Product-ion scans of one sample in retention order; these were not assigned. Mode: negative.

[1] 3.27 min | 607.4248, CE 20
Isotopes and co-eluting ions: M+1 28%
++++ [60-100%]: 267.0264

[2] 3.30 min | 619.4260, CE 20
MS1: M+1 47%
++++ [60-100%]: 375.2576

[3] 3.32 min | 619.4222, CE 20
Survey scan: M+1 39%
++++ [60-100%]: 161.0900

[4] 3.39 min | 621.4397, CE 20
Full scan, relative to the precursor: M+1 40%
++++ [60-100%]: 125.2236

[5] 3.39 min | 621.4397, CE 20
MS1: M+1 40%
++++ [60-100%]: 461.0809

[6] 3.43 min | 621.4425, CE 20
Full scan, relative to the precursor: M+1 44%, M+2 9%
++++ [60-100%]: 130.0014

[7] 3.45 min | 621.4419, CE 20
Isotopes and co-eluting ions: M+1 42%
++++ [60-100%]: 229.6401

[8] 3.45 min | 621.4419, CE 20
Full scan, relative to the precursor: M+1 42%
++++ [60-100%]: 132.3447

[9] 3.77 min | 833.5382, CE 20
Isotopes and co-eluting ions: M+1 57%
++++ [60-100%]: 277.2176
++ [5-25%]: 241.0105 255.2360 278.2109 278.2316 279.2296
+ [0-5%]: 280.2396

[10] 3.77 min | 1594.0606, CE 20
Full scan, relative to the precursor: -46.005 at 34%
++++ [60-100%]: 819.5306
+++ [25-60%]: 277.2173 820.5482
++ [5-25%]: 278.2206 513.3128 773.5170 774.5352 819.6512
+ [0-5%]: 1548.0500

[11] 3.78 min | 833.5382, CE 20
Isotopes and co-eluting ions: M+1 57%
++++ [60-100%]: 277.2176
++ [5-25%]: 223.0071 255.2327 277.2894 278.2186 279.2327 553.2848
+ [0-5%]: 240.9980 571.2603

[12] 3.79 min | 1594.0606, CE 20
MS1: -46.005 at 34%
++++ [60-100%]: 277.2176 819.5318
+++ [25-60%]: 773.5170 820.5225
++ [5-25%]: 513.3147 1548.0377
+ [0-5%]: 819.4429

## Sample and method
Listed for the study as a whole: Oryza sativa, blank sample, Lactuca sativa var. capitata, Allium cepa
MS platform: Waters Xevo G2 Q-Tof
This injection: organism: Helianthus annuus; tissue: leaf, stem; cultivar: Good smile; growth med: soil (promix and vermiculite)
Dataset: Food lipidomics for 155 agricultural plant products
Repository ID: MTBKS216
